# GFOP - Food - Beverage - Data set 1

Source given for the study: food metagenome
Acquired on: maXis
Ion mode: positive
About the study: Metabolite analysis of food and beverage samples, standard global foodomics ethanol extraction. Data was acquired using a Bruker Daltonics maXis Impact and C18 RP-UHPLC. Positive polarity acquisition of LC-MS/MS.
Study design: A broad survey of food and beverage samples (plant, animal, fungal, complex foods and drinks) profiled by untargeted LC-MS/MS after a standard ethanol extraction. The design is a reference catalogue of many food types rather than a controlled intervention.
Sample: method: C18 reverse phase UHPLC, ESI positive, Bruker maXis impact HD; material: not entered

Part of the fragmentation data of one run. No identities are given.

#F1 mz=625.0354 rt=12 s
393.972	36
413.980	22
415.975	21
455.989	31
475.995	30
477.991	55
540.007	135
558.017	45
622.029	999
623.032	191

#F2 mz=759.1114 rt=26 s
103.056	22
120.083	421
121.084	31
138.093	93
540.008	32
622.029	999
623.032	128

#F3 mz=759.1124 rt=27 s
120.082	407
121.088	36
138.095	90
622.028	999
623.035	119

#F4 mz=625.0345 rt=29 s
393.972	27
455.989	23
475.996	27
477.990	47
540.007	119
558.018	38
622.029	999
623.032	199

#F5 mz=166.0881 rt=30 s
77.041	78
79.057	23
84.963	33
91.056	76
93.070	64
103.056	705
104.060	26
105.047	42
119.074	38
120.082	999
121.086	178

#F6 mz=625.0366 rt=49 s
393.973	28
455.988	24
475.994	26
477.990	50
540.007	122
558.016	40
622.029	999
623.032	190

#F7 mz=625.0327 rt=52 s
393.973	28
455.989	25
475.995	29
477.991	51
540.007	132
558.017	41
622.029	999
623.032	195

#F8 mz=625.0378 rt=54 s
393.972	26
455.990	24
475.995	29
477.990	48
540.007	127
558.018	35
622.029	999
623.032	195

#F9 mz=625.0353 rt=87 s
393.972	24
455.989	22
475.996	25
477.991	43
540.007	121
558.017	39
622.029	999
623.032	193

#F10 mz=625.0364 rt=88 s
393.973	27
455.989	22
475.995	28
477.991	45
540.006	117
558.018	42
622.029	999
623.032	189

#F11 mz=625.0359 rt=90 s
393.972	28
455.988	22
475.995	26
477.991	43
540.007	126
558.017	40
622.029	999
623.032	186

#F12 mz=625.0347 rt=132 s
393.972	27
455.989	23
475.995	25
477.990	52
540.007	121
558.019	38
622.029	999
623.032	186

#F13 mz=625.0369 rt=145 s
393.972	26
475.995	26
477.991	45
540.007	117
558.017	36
622.029	999
623.032	190

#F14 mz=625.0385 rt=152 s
393.972	25
455.988	23
475.995	27
477.990	46
540.007	118
558.016	41
622.029	999
623.032	195

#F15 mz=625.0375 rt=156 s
393.973	29
455.989	23
475.995	27
477.991	50
540.007	119
558.018	40
622.029	999
623.032	194

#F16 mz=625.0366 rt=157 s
393.972	28
455.989	23
475.995	26
477.991	46
540.007	124
558.018	42
622.029	999
623.032	191

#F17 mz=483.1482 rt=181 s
179.069	26
223.109	30
234.987	26
367.114	25
425.141	30
481.129	221
483.149	999

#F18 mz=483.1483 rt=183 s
163.043	52
330.073	29
367.117	24
463.124	31
481.137	286
483.148	999

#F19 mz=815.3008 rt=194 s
367.108	113
368.112	28
385.124	21
411.164	85
427.129	999
428.133	205
429.136	50
429.212	21
433.142	24
443.104	21
815.300	35

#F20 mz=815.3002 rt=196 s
197.082	41
367.107	240
411.165	99
412.166	30
427.129	999
428.136	151
429.128	59
429.213	62
430.132	37
433.148	32
449.115	36
483.156	30
622.033	32

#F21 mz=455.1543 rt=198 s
163.043	75
265.103	53
267.120	72
369.157	64
453.136	391
455.154	999

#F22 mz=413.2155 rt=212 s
109.065	53
127.041	60
147.047	128
163.041	252
167.107	53
203.056	85
251.122	52
279.123	48
307.018	50
369.154	60
395.203	63
411.199	100
413.216	999

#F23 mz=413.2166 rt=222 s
73.029	53
105.019	72
127.042	63
147.046	75
149.062	55
163.041	259
175.078	57
203.053	965
204.059	129
207.100	75
231.139	256
233.154	130
251.165	121
411.159	66
411.203	999
413.215	449

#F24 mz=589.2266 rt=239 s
135.044	40
137.058	37
145.032	51
163.043	118
164.045	54
211.098	44
314.141	35
325.129	34
341.155	43
357.150	39
363.056	35
365.088	229
459.161	36
558.013	159
571.217	50
586.052	91
589.225	999

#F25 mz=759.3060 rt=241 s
97.029	35
163.041	43
185.022	59
221.042	53
221.123	34
303.161	46
313.188	54
331.194	361
332.197	56
349.203	999
350.206	173
381.060	43
383.077	140
485.107	34
501.186	29
561.114	42
579.111	101
580.110	43

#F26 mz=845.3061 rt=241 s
177.055	44
273.067	23
303.161	33
331.193	276
332.195	53
349.203	999
350.206	144
351.206	59
603.206	24

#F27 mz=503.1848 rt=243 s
137.062	999
138.065	145
161.060	93
163.041	535
163.078	134
175.077	572
176.081	92
187.077	104
199.078	132
247.078	159
251.110	262
263.111	87
279.103	249
291.101	291
311.130	217
323.129	186
459.185	137
503.180	101

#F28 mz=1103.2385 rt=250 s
163.040	110
181.056	20
185.022	90
221.043	126
287.055	20
383.076	999
384.079	165
385.082	21
463.091	48
741.144	32
743.151	20

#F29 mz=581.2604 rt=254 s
145.030	112
177.056	999
178.061	102
195.065	36
225.150	30
321.098	56
339.109	39
361.026	33

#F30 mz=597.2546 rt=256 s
165.056	31
177.057	73
191.072	26
303.161	65
313.182	20
331.192	839
332.196	200
333.198	30
349.203	999
350.207	225
351.208	36

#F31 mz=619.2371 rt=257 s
289.944	56
290.929	45
331.956	94
351.962	75
353.958	46
371.185	40
393.972	191
413.979	116
415.974	111
455.990	167
457.984	56
475.995	182
477.991	370
540.007	999
541.009	89
558.017	285
575.247	39
619.237	80

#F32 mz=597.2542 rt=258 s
147.047	25
165.057	67
167.074	23
177.057	119
179.072	29
181.051	26
191.071	96
193.086	23
217.091	21
287.055	21
303.161	96
313.182	21
331.192	919
332.196	191
333.197	28
349.202	999
350.206	249
351.210	29

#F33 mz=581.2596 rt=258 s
163.039	99
177.056	999
178.060	76
207.103	73
221.120	352
222.125	74
227.107	112
241.127	66
245.117	72
255.141	70
267.124	65
297.186	285
298.191	93
315.197	745
316.203	96
331.191	171
333.210	313
334.212	75

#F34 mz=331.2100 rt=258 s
113.061	51
131.003	49
157.103	78
163.075	112
174.070	51
175.116	74
177.057	73
179.114	53
189.096	59
201.093	109
203.107	73
215.107	59
221.119	117
229.125	123
255.149	64
297.188	57
329.198	202
331.209	999

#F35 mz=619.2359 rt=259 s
125.994	37
269.939	35
289.946	63
331.956	106
351.962	71
373.967	35
393.972	203
413.979	133
415.974	118
455.989	170
457.984	47
475.996	204
477.990	353
478.990	40
540.007	999
541.011	69
558.018	308
559.020	34

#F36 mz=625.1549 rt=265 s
393.973	31
455.989	28
475.996	31
477.991	51
540.006	133
541.010	24
558.017	41
622.029	999
623.031	244

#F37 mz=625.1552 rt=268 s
301.072	39
393.973	31
455.989	25
475.994	29
477.990	58
540.007	132
541.009	22
558.016	43
622.029	999
623.032	255

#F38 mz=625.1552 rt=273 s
317.068	53
393.972	27
413.978	21
455.989	26
475.995	30
477.990	53
540.007	137
541.010	21
558.018	44
622.029	999
623.032	246

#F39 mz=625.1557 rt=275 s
287.058	22
331.956	20
393.973	32
455.989	28
475.995	33
477.991	51
540.007	141
541.011	23
558.018	41
622.029	999
623.032	242

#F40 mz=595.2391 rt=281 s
163.040	999
164.042	117
191.110	104
207.070	110
235.099	115
241.125	96
259.137	151
271.062	511
272.065	151
283.171	238
285.188	107
287.060	218
301.182	308
307.081	85
313.183	139
329.176	138
347.186	530
348.194	134

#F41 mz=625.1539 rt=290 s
393.973	28
413.979	21
455.989	26
475.995	27
477.992	55
540.007	130
558.018	43
622.029	999
623.032	244

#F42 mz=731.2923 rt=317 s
163.040	357
204.068	245
337.121	999
339.135	218
411.124	181
448.192	178
460.189	297
472.188	181
532.209	269
535.198	459
536.204	463
576.201	843
577.201	559
578.213	377
608.222	358
699.266	792
700.263	366
731.289	202

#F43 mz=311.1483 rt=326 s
108.021	73
119.051	45
121.029	30
136.017	103
154.028	50
169.065	25
226.065	141
254.059	999
270.056	49
271.061	66
282.055	739
285.041	33
299.058	82
300.065	225

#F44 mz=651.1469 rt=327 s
123.043	54
179.071	61
209.081	156
237.115	69
247.020	54
279.119	54
293.136	59
295.118	70
297.133	64
323.145	62
337.069	999
338.074	230
339.136	73
349.165	55
349.199	57
351.180	52
365.162	62
411.120	54

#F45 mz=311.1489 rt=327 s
108.023	105
109.104	46
119.055	45
121.031	27
123.085	31
136.017	82
139.076	37
154.028	42
170.077	46
197.060	29
226.063	137
254.059	999
271.066	35
282.055	625
285.039	41
299.059	80
300.063	201
309.137	29

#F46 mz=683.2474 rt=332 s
123.043	77
179.067	56
197.078	97
209.081	121
211.095	41
235.130	53
279.121	45
281.137	58
315.090	67
337.070	999
338.072	147
339.142	56
367.084	56
367.171	72
369.169	86
370.170	42
437.204	51
681.324	50

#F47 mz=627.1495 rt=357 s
123.044	57
137.059	55
161.064	67
163.041	580
164.044	63
181.084	61
209.079	55
237.111	69
268.075	59
295.062	132
313.072	258
314.078	67
447.106	248
448.109	55
542.011	173
623.029	115
624.033	999
625.035	180

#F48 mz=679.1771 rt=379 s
123.044	307
163.074	107
165.054	99
165.092	156
179.073	86
197.080	165
235.135	88
255.123	96
267.127	97
293.139	90
311.147	123
323.151	150
345.153	115
351.085	999
351.180	118
352.090	118
353.171	125
357.155	83

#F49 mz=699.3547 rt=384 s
123.044	58
137.060	40
195.102	35
209.079	90
211.095	38
223.096	36
235.132	32
237.114	40
255.126	31
307.152	30
341.165	48
357.156	35
367.177	31
383.179	38
403.199	29
511.340	34
537.307	83
699.356	999

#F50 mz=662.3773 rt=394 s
191.109	33
205.124	24
215.109	64
225.130	26
243.140	74
245.155	24
267.176	176
268.180	36
285.187	999
286.191	209
287.196	30
289.145	57
303.198	170
304.201	34
313.182	39
331.193	834
332.196	194
333.199	28

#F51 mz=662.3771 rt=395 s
191.109	34
205.124	25
215.109	63
225.130	27
243.140	71
267.177	180
268.180	38
275.131	24
285.187	999
286.190	201
287.196	29
289.146	54
303.198	167
304.201	32
313.182	39
331.192	827
332.196	179
333.199	28

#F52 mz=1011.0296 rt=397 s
353.174	999
354.178	184
371.185	133
372.187	24
492.254	28
515.256	25
683.356	71
684.359	24

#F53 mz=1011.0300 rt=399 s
353.174	999
354.178	173
355.182	20
371.185	103
372.187	21
683.354	104
684.359	35

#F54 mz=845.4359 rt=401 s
267.177	186
285.187	999
286.192	192
322.171	156
331.193	148
446.248	544
446.750	278
447.255	265
447.758	129
469.251	921
469.753	539
470.254	262
492.253	726
492.755	481
493.256	215
515.255	518
515.757	442
680.346	150

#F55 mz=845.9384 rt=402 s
267.176	192
285.187	999
286.192	211
313.167	122
322.173	158
331.193	150
446.248	502
446.750	271
447.255	196
469.252	735
469.753	442
470.255	285
492.253	593
492.756	294
515.256	510
515.758	206
671.326	139
699.324	147

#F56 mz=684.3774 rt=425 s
287.203	57
309.185	114
353.174	37
355.190	999
356.193	166
373.200	37

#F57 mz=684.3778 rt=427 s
287.203	60
309.185	121
353.174	41
355.190	999
356.193	161
373.200	37

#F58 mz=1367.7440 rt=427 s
657.349	30
675.359	84
676.362	34
703.352	999
704.355	427
705.358	124
706.360	24
721.362	189
722.366	71
723.366	25
1035.547	450
1036.550	305
1037.557	104
1038.559	24

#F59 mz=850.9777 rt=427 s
191.109	198
205.125	298
287.203	999
288.206	220
449.273	192
449.775	109
472.275	460
472.776	301
473.278	96
495.278	614
495.780	370
496.279	160
518.280	388
518.781	308
519.282	119
675.356	188
703.351	481
704.355	178

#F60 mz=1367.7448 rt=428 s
657.349	30
675.356	67
676.362	38
703.351	999
704.355	440
705.357	89
721.358	173
722.366	66
723.369	23
1035.548	398
1036.551	288
1037.560	89

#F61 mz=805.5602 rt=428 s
187.149	42
189.166	56
191.109	79
203.181	146
205.125	121
205.161	110
245.155	116
249.187	60
287.203	999
288.207	215
333.208	52
391.339	33
409.348	258
410.352	90
437.342	166
438.347	66
455.354	66
456.356	32

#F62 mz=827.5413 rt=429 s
309.187	44
353.171	39
355.190	999
356.193	204
357.194	29
373.199	42
451.357	104
452.358	27
493.327	50
495.346	834
496.350	289
497.352	54
513.355	51

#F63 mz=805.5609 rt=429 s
187.150	45
189.166	82
191.109	100
203.182	139
205.124	126
205.161	134
245.156	121
249.188	63
287.203	999
288.207	247
333.209	54
391.338	41
409.349	201
410.351	61
437.344	143
438.346	43
455.353	65
456.358	28

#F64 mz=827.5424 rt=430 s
123.043	24
309.185	59
353.172	41
355.190	999
356.194	232
357.153	22
357.196	38
373.199	41
451.355	35
452.359	25
493.331	34
495.345	888
496.349	323
497.352	65
513.355	48

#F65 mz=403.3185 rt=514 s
97.066	50
99.048	44
113.063	58
123.044	64
123.119	58
137.059	43
151.150	46
165.058	49
171.140	403
172.143	94
177.130	48
179.069	54
181.082	74
183.065	109
193.124	51
211.099	75
299.160	43
403.320	999

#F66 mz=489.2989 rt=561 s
123.043	354
123.085	107
137.057	129
139.076	113
161.097	104
179.065	109
181.087	145
197.082	192
209.082	507
211.091	174
237.107	113
283.116	148
307.169	868
308.171	242
353.174	999
354.182	221
487.374	297
489.297	535

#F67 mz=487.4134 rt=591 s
109.102	64
113.061	63
121.103	64
123.043	195
123.082	74
137.059	107
139.077	103
179.068	58
193.088	62
195.103	62
197.079	178
209.080	224
211.099	58
223.097	85
283.116	93
325.165	61
485.395	179
487.411	999

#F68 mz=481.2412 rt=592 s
123.043	542
123.082	316
137.059	300
179.068	242
181.087	280
193.085	484
209.080	332
223.098	281
224.121	595
225.127	305
235.132	178
237.109	384
251.128	190
254.154	265
279.122	172
295.153	315
422.208	187
479.284	999

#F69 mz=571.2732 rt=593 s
123.043	999
137.059	403
179.069	231
181.086	380
193.085	316
195.102	575
197.079	662
209.080	396
237.112	584
239.091	228
251.127	328
267.121	235
295.154	265
297.131	294
311.149	288
313.164	348
323.149	291
329.156	354

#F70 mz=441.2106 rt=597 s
121.063	272
123.043	999
123.081	229
123.119	221
137.058	273
179.070	352
181.086	252
193.084	376
195.101	246
197.082	405
209.080	529
235.133	206
237.111	519
251.130	237
253.106	219
293.137	211
311.145	251
441.206	239

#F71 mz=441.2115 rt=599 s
121.063	211
123.043	999
123.083	156
137.059	197
139.075	199
177.090	223
179.069	287
193.084	165
195.099	266
197.079	262
209.080	403
235.133	212
237.112	549
251.089	157
251.129	254
253.105	174
295.154	171
311.149	266

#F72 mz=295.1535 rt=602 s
95.087	91
109.102	159
119.085	94
121.100	112
135.120	87
137.098	128
165.056	88
179.070	847
180.074	98
181.089	104
195.102	262
221.117	121
235.096	234
237.111	999
238.113	118
293.139	164
293.172	146
295.152	192

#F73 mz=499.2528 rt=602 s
121.064	178
123.043	999
123.083	247
137.060	443
164.083	165
179.071	241
181.085	278
193.086	233
195.101	255
197.080	191
209.079	277
221.115	157
223.096	214
235.132	255
237.112	476
251.127	190
295.151	231
499.251	157

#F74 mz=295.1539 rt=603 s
109.103	183
119.086	148
121.103	117
123.043	144
123.083	180
137.099	170
163.078	147
179.070	978
195.103	188
207.103	127
221.117	122
223.097	180
235.096	282
236.099	122
237.111	999
238.113	123
249.112	124
293.138	293
